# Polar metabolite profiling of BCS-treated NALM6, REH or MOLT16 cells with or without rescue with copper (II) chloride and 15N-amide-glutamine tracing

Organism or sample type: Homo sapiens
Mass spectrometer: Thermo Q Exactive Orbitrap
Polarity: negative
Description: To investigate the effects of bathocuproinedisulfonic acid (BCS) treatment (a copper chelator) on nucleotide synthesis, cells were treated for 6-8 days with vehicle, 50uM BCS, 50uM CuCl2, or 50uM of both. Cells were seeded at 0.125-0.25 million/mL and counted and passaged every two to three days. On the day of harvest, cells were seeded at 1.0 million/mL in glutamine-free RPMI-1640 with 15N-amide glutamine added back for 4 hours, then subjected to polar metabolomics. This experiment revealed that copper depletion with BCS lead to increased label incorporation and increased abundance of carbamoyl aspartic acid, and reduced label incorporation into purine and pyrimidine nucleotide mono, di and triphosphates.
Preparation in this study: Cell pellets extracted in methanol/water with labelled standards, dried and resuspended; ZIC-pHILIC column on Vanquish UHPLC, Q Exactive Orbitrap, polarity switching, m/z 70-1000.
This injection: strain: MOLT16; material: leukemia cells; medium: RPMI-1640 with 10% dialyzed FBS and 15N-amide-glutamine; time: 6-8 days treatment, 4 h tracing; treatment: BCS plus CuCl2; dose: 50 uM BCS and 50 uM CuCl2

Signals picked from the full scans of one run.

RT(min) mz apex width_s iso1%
6.29 319.003 4.3e5 6 -
6.29 257.956 4.0e5 7 -
6.32 351.012 1.7e6 69 -
6.32 87.997 9.4e5 7 -
6.32 98.025 3.8e5 6 -
6.32 368.010 3.6e5 22 -
6.34 395.180 2.3e6 4 -
6.34 409.044 1.9e6 4 -
6.34 277.990 1.8e6 3 -
6.34 258.095 8.6e5 5 -
6.34 234.034 6.3e5 13 -
6.34 396.934 6.3e5 10 -
6.34 167.989 6.1e5 19 -
6.34 243.991 6.0e5 6 -
6.34 306.842 5.5e5 15 -
6.34 121.031 5.4e5 28 -
6.34 88.107 5.2e5 9 -
6.34 307.132 4.9e5 4 -
6.34 436.046 4.7e5 7 -
6.34 174.014 4.4e5 16 -
6.34 198.987 4.4e5 6 -
6.34 127.005 4.1e5 9 -
6.34 408.048 3.7e5 3 -
6.34 382.982 3.6e5 6 -
6.34 168.047 3.6e5 12 -
6.34 208.987 3.0e5 7 -
6.36 245.972 2.1e6 6 -
6.36 277.944 1.8e6 4 -
6.36 261.223 1.7e5 9 -
6.36 258.978 8.9e5 6 -
6.36 154.059 7.2e5 9 -
6.36 261.990 2.9e5 6 -
6.36 259.874 2.0e5 4 -
6.41 390.038 1.4e6 3 -
6.41 321.985 1.0e6 3 -
6.41 130.024 1.0e6 22 -
6.41 595.983 6.4e5 15 -
6.41 199.992 5.4e5 9 -
6.41 378.970 5.4e5 25 -
6.41 399.961 4.6e5 3 -
6.41 80.965 4.6e5 12 -
6.41 201.022 4.3e5 12 -
6.41 273.006 4.1e5 7 -
6.41 226.997 4.0e5 13 -
6.41 207.983 3.8e5 6 -
6.41 305.979 2.6e5 6 -
6.43 294.994 3.7e5 9 -
6.44 122.026 4.5e5 45 -
6.44 157.125 3.8e5 7 -
6.44 291.975 2.8e5 21 -
6.46 394.751 1.8e6 3 -
6.46 153.993 1.7e6 18 -
6.46 395.015 1.0e6 15 -
6.46 108.005 5.0e5 6 -
6.46 164.019 4.6e5 12 -
6.46 242.177 3.9e5 9 -
6.46 307.127 3.1e5 9 -
6.46 188.985 2.7e5 6 -
6.49 245.972 1.1e6 3 -
6.49 277.944 9.0e5 6 -
6.49 641.945 5.4e5 8 -
6.49 261.975 4.5e5 11 -
6.49 88.107 4.4e5 15 -
6.49 154.998 4.2e5 18 -
6.49 212.019 4.2e5 6 -
6.49 123.988 3.6e5 9 -
6.49 605.004 2.8e5 9 -
6.50 395.946 8.6e5 6 -
6.50 396.935 3.9e5 6 -
6.50 626.953 2.1e5 5 -
6.51 395.177 2.2e6 6 18
6.51 394.760 1.6e6 10 -
6.51 321.985 1.2e6 3 -
6.51 152.987 1.2e6 16 -
6.51 258.094 7.5e5 7 -
6.51 277.996 6.9e5 8 -
6.51 584.978 5.4e5 29 -
6.51 394.916 5.3e5 10 -
6.51 94.996 5.1e5 10 -
6.51 307.131 4.2e5 2 -
6.51 394.885 4.2e5 9 -
6.51 363.038 3.5e5 6 -
6.51 381.990 3.1e5 15 -
6.51 115.005 2.8e5 15 -
6.51 244.008 2.8e5 8 -
6.51 309.994 2.7e5 6 -
6.51 372.959 2.6e5 11 -
6.51 306.846 2.6e5 8 -
6.53 273.006 4.3e5 6 -
6.53 257.956 3.0e5 6 -
6.55 257.874 7.9e5 10 -
6.56 139.025 5.4e5 21 -
6.56 394.877 2.8e5 4 -
6.56 399.960 2.4e5 7 -
6.58 395.170 2.0e6 6 20
6.58 321.985 8.5e5 5 -
6.58 258.089 5.6e5 6 -
6.58 257.870 5.0e5 6 -
6.58 395.990 4.2e5 6 -
6.58 395.052 4.1e5 8 -
6.58 776.960 3.0e5 6 -
6.58 184.962 2.8e5 7 -
6.58 352.016 2.3e5 31 -
6.58 78.906 1.9e5 6 -
6.60 390.038 6.9e5 7 -
6.61 245.972 1.3e6 3 -
6.61 277.944 7.0e5 6 -
6.61 394.908 4.0e5 4 -
6.61 257.964 3.9e5 6 -
6.61 791.014 3.4e5 6 -
6.61 261.011 2.9e5 4 -
6.61 154.983 2.6e5 7 -
6.61 310.978 2.5e5 4 -
6.61 417.951 2.4e5 4 -
6.61 88.988 2.3e5 9 -
6.61 235.978 1.7e5 3 -
6.63 394.753 1.5e6 7 16
6.63 813.923 8.1e5 32 -
6.63 378.970 3.3e5 12 -
6.63 458.903 3.2e5 10 -
6.63 408.048 2.5e5 9 -
6.63 626.953 2.0e5 9 -
6.63 390.050 1.9e5 4 -
6.63 428.934 1.9e5 4 -
6.66 395.182 5.0e5 3 -
6.66 197.978 2.7e5 6 -
6.66 183.989 2.6e5 16 -
6.66 395.039 2.4e5 4 -
6.66 288.918 2.0e5 9 -
6.66 588.993 1.9e5 10 -
6.66 472.944 1.9e5 18 -
6.66 207.024 1.6e5 9 -
6.68 112.990 1.8e6 18 -
6.68 83.025 9.7e5 21 -
6.68 161.037 2.0e5 25 -
6.70 394.764 3.4e5 3 -
6.70 192.032 1.5e5 6 -
6.73 366.987 4.6e5 4 -
6.73 293.176 3.2e5 15 -
6.73 245.031 2.7e5 6 -
6.73 257.875 1.7e5 6 -
6.73 776.960 1.6e5 12 -
6.73 94.996 1.5e5 12 -
6.75 436.046 3.2e5 26 -
6.75 84.333 3.5e5 19 -
6.75 834.903 2.2e5 24 -
6.75 135.022 1.4e5 31 -
6.75 214.011 1.4e5 25 -
6.78 170.021 2.0e5 18 -
6.78 196.042 1.4e5 10 -
6.80 99.009 1.8e6 4 -
6.83 106.997 3.2e5 9 -
6.83 271.035 1.7e5 30 -
6.83 166.056 1.6e5 32 -
6.83 247.012 1.5e5 18 -
6.85 394.759 5.8e5 16 -
6.85 556.024 5.4e5 27 -
6.85 316.040 5.0e5 13 20
6.85 126.988 4.7e5 30 -
6.85 218.025 3.7e5 19 -
6.85 395.166 3.4e5 9 -
6.85 153.993 2.9e5 7 -
6.85 295.886 2.0e5 6 -
6.85 278.013 1.9e5 16 -
6.85 99.020 1.9e5 112 -
6.85 185.988 1.7e5 12 -
6.85 275.029 1.6e5 10 -
6.85 228.994 1.5e5 23 -
6.85 233.016 1.4e5 17 -
6.88 780.949 6.2e5 27 35
6.88 608.976 2.6e5 22 -
6.90 395.181 2.3e5 7 -
6.90 113.001 1.6e5 49 -
6.90 275.029 1.4e5 7 -
6.90 95.014 1.4e5 6 -
6.93 157.125 4.7e5 118 -
6.98 106.997 2.5e5 6 -
6.98 129.057 1.8e5 74 -
7.00 143.000 2.1e6 6 -
7.00 349.015 3.2e5 16 -
7.02 217.021 1.9e6 28 -
7.02 537.011 1.1e6 23 26
7.02 75.009 7.4e5 25 -
7.02 553.006 6.3e5 23 -
7.02 246.025 6.1e5 7 -
7.02 246.019 3.1e5 21 -
7.02 207.024 1.7e5 19 -
7.02 297.883 1.7e5 7 -
7.02 306.967 1.5e5 10 -
7.02 96.960 1.5e5 21 -
7.04 226.998 4.0e5 25 -
7.04 295.886 1.6e5 7 -
7.04 460.901 1.6e5 9 -
7.05 187.023 6.6e5 38 -
7.05 395.170 3.1e5 7 -
7.05 172.959 2.3e5 7 -
7.05 802.931 2.1e5 12 -
7.05 270.102 1.4e5 22 -
7.07 748.976 1.7e5 18 -
7.09 554.009 1.5e5 13 -
